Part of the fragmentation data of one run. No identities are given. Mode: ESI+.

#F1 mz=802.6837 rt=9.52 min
263.237: 40; 465.389: 151; 467.408: 722; 491.409: 845; 493.422: 54; 505.420: 51; 519.440: 117; 547.470: 110; 575.503: 1000; 603.533: 112; 764.672: 259; 802.690: 555

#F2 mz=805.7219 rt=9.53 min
59.064: 761; 465.395: 68; 467.411: 331; 491.409: 357; 505.423: 138; 519.442: 56; 522.524: 116; 540.536: 46; 545.453: 57; 547.471: 61; 561.484: 50; 573.485: 80; 575.502: 604; 601.520: 79; 603.532: 65; 764.673: 175; 784.750: 55; 785.667: 47; 802.556: 79; 802.690: 1000; 802.757: 210

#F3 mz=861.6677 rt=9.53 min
575.504: 51; 601.516: 61; 602.519: 143; 802.688: 93; 805.552: 70; 805.701: 1000; 861.669: 307

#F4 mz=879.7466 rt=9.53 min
575.499: 46; 601.519: 144; 602.520: 308; 802.692: 59; 805.701: 894; 861.657: 1000; 879.745: 996

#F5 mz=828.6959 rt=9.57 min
211.095: 47; 263.237: 17; 491.408: 303; 493.424: 364; 517.423: 33; 519.439: 123; 531.440: 121; 533.454: 71; 545.456: 59; 547.466: 60; 557.455: 17; 559.470: 23; 561.482: 17; 569.455: 17; 571.470: 28; 573.486: 121; 575.503: 40; 597.485: 55; 599.501: 62; 601.517: 391; 773.661: 30; 790.687: 245; 811.679: 82; 828.703: 1000

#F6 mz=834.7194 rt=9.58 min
184.072: 41; 523.469: 81; 531.439: 140; 533.456: 97; 561.461: 49; 575.500: 398; 577.515: 346; 597.485: 75; 599.500: 79; 601.517: 74; 603.532: 107; 811.679: 103; 828.551: 93; 828.702: 1000

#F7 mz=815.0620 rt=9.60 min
184.073: 105; 197.079: 47; 313.274: 90; 425.362: 122; 427.008: 101; 439.379: 119; 445.027: 83; 453.391: 641; 467.408: 215; 481.425: 80; 493.424: 307; 495.441: 107; 515.403: 96; 517.426: 84; 537.486: 172; 541.422: 291; 543.436: 71; 547.472: 150; 549.484: 295; 551.507: 234; 565.522: 111; 569.455: 90; 573.484: 73; 575.500: 411; 577.515: 131; 599.505: 138; 601.510: 88; 603.028: 248; 603.528: 103; 621.040: 230; 691.645: 91; 726.548: 82; 726.659: 1000; 779.649: 64; 797.056: 206; 797.661: 216

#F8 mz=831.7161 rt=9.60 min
59.063: 142; 453.393: 30; 467.407: 26; 493.425: 29; 495.440: 23; 541.420: 54; 547.470: 25; 549.493: 41; 575.506: 63; 603.024: 39; 621.039: 38; 726.656: 72; 797.058: 25; 797.661: 23; 814.687: 546; 831.714: 1000

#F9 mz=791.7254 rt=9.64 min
313.274: 49; 490.396: 58; 491.409: 239; 492.411: 377; 493.423: 263; 494.426: 393; 495.438: 90; 496.443: 140; 517.423: 268; 518.426: 486; 519.436: 44; 520.442: 88; 545.455: 73; 546.458: 185; 547.468: 77; 548.472: 167; 549.484: 93; 550.489: 198; 573.483: 61; 574.489: 158; 575.501: 356; 576.504: 1000; 578.518: 48; 601.519: 49; 602.519: 175; 603.533: 141; 604.535: 534; 756.657: 47; 774.664: 205; 789.190: 55

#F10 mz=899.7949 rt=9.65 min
179.143: 41; 277.216: 117; 337.273: 60; 571.473: 49; 571.521: 44; 577.514: 67; 593.511: 48; 595.471: 634; 597.484: 541; 599.501: 478; 601.515: 122; 603.532: 147; 605.548: 376; 615.496: 395; 617.511: 648; 619.526: 151; 643.527: 65; 875.712: 289; 892.737: 1000

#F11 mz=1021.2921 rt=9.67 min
264.267: 94; 299.061: 52; 355.066: 76; 429.086: 114; 503.103: 101; 602.587: 259; 620.592: 95; 786.602: 44; 898.713: 45; 933.791: 321; 937.726: 528; 937.831: 48; 979.802: 302; 980.272: 1000; 1021.303: 413

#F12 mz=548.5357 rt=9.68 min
264.269: 1000; 282.284: 104; 284.292: 65; 548.534: 884

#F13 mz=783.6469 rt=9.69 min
184.072: 153; 477.393: 55; 479.411: 58; 481.424: 283; 491.406: 91; 505.424: 120; 507.439: 44; 519.440: 129; 522.522: 59; 533.454: 66; 547.467: 50; 561.487: 106; 575.500: 125; 589.518: 126; 603.530: 96; 778.687: 1000; 783.642: 724

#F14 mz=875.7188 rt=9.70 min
545.455: 70; 547.471: 61; 571.472: 42; 573.487: 41; 597.490: 57; 842.709: 51; 857.727: 343; 859.676: 1000

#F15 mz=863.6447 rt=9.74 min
533.454: 101; 535.473: 61; 557.457: 51; 575.500: 44; 597.483: 49; 599.495: 80; 604.538: 55; 837.691: 62; 847.674: 1000; 854.721: 921; 863.653: 751

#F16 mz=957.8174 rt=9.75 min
942.747: 164; 947.708: 1000; 957.817: 729

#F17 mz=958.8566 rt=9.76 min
59.064: 48; 873.690: 1000; 875.690: 43; 942.756: 124; 947.704: 936

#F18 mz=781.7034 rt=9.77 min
59.064: 302; 146.980: 60; 166.064: 90; 181.085: 145; 184.070: 80; 185.077: 54; 279.232: 55; 421.237: 41; 475.326: 43; 598.464: 97; 615.169: 49; 615.352: 49; 615.499: 1000; 615.530: 414; 631.484: 67; 722.486: 71; 746.618: 199

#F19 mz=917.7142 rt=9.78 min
897.688: 272; 909.762: 1000

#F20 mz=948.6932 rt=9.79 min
597.486: 62; 598.489: 101; 648.505: 99; 649.518: 43; 650.522: 82; 923.706: 393; 928.747: 112; 945.770: 1000

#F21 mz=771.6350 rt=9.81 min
429.371: 445; 495.438: 1000; 771.644: 716

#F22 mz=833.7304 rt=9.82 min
59.064: 106; 521.454: 18; 531.440: 24; 533.453: 97; 535.470: 35; 547.473: 39; 557.455: 23; 559.469: 39; 561.486: 38; 571.470: 43; 573.486: 99; 575.503: 23; 599.499: 20; 601.514: 68; 813.692: 43; 830.720: 398; 833.730: 1000

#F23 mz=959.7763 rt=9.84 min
59.064: 56; 874.697: 54; 899.707: 198; 935.778: 1000

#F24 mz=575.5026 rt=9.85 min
519.439: 156; 547.469: 967; 575.500: 1000

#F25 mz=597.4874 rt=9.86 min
519.437: 62; 547.467: 525; 575.499: 1000; 597.484: 842

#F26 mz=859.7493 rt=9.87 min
59.064: 83; 521.457: 26; 523.468: 52; 545.453: 25; 569.453: 59; 575.500: 105; 577.515: 45; 597.483: 15; 599.497: 16; 601.511: 12; 823.674: 24; 825.693: 22; 842.719: 259; 859.745: 1000

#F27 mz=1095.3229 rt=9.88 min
599.503: 520; 623.500: 152; 647.501: 255; 927.751: 66; 944.767: 222; 999.737: 1000; 1095.319: 538

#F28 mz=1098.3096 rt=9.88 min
195.035: 60; 599.500: 370; 623.500: 143; 647.504: 268; 927.732: 43; 944.764: 159; 996.558: 43; 999.739: 1000; 999.838: 80; 1094.953: 59; 1095.315: 846; 1095.679: 44; 1098.320: 448

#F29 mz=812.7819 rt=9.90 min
184.073: 146; 264.268: 92; 453.388: 71; 467.409: 107; 481.424: 413; 495.435: 203; 509.457: 211; 521.381: 43; 521.452: 1000; 523.465: 52; 530.526: 104; 537.485: 147; 551.500: 103; 565.515: 97; 579.528: 48; 754.540: 103; 754.580: 130; 754.690: 723; 812.779: 360

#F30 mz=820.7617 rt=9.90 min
261.221: 53; 262.225: 43; 263.235: 46; 481.426: 48; 519.435: 104; 520.441: 213; 521.451: 528; 522.457: 582; 523.462: 677; 524.474: 391; 525.475: 360; 545.454: 218; 546.456: 713; 547.462: 900; 548.473: 433; 549.476: 514; 550.488: 137; 551.492: 146; 573.484: 166; 574.488: 682; 575.493: 1000; 576.504: 489; 577.506: 675; 578.519: 45; 579.526: 62; 602.519: 145; 603.523: 250; 604.533: 72; 605.538: 99; 754.688: 139; 785.690: 110; 803.700: 464; 812.677: 505; 812.778: 132; 818.129: 83

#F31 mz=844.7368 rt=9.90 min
245.226: 49; 261.221: 66; 263.237: 134; 285.242: 58; 337.273: 67; 545.453: 358; 547.467: 1000; 548.457: 134; 549.485: 288; 571.469: 298; 573.482: 678; 575.499: 271; 599.497: 957; 601.513: 243; 809.697: 139; 827.705: 735; 842.063: 76; 844.732: 608

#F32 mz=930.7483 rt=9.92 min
313.273: 46; 573.485: 245; 597.484: 106; 599.501: 156; 603.533: 87; 605.547: 195; 617.512: 197; 619.526: 148; 623.499: 98; 645.487: 95; 901.746: 125; 911.770: 76; 918.754: 1000; 930.752: 330

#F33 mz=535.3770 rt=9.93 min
147.119: 29; 149.132: 36; 159.113: 40; 161.135: 28; 163.146: 32; 169.083: 28; 175.149: 43; 177.163: 26; 187.147: 29; 197.080: 640; 197.195: 26; 203.180: 33; 221.124: 73; 237.109: 42; 264.266: 37; 265.275: 51; 485.333: 33; 503.349: 80; 517.370: 43; 535.374: 1000

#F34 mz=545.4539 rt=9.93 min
163.148: 27; 197.080: 266; 215.179: 29; 285.251: 41; 337.275: 29; 517.364: 40; 535.377: 655; 535.468: 245; 535.526: 40; 545.456: 1000

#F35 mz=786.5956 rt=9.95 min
184.073: 375; 573.487: 119; 780.705: 101; 782.567: 1000; 786.596: 771

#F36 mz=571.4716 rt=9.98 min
252.269: 31; 264.268: 386; 282.277: 45; 518.528: 28; 530.529: 58; 548.477: 213; 548.535: 495; 571.469: 1000

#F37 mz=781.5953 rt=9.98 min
495.440: 1000; 523.471: 855; 551.500: 348; 627.534: 41; 768.705: 787

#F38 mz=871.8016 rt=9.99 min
261.221: 100; 262.225: 48; 263.237: 57; 337.273: 45; 571.469: 134; 572.473: 245; 573.483: 777; 574.486: 1000; 575.499: 618; 576.502: 787; 597.484: 521; 598.487: 781; 599.500: 300; 600.502: 522; 601.517: 101; 602.519: 196; 832.741: 41; 836.717: 181; 853.726: 42; 854.726: 884; 868.997: 67

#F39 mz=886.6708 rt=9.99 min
261.222: 49; 263.238: 44; 571.469: 70; 572.474: 129; 573.486: 573; 574.490: 1000; 575.501: 409; 576.505: 762; 597.487: 318; 598.489: 713; 599.500: 196; 600.505: 403; 601.521: 43; 602.518: 128; 836.718: 41; 854.727: 133; 886.677: 70

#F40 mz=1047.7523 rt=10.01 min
195.035: 210; 623.503: 109; 625.515: 391; 649.516: 176; 697.513: 67; 953.762: 63; 970.781: 1000; 1047.746: 132

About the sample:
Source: Rattus norvegicus
Preparation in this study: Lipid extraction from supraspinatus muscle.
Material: supraspinatus muscle
Setting: left shoulder
Health: rotator cuff tear
Time: 10 days after surgery
Dataset: Metabolomics Workbench ST000666 - GNPS - Rat Rotator Cuff Lipidomics
Accession: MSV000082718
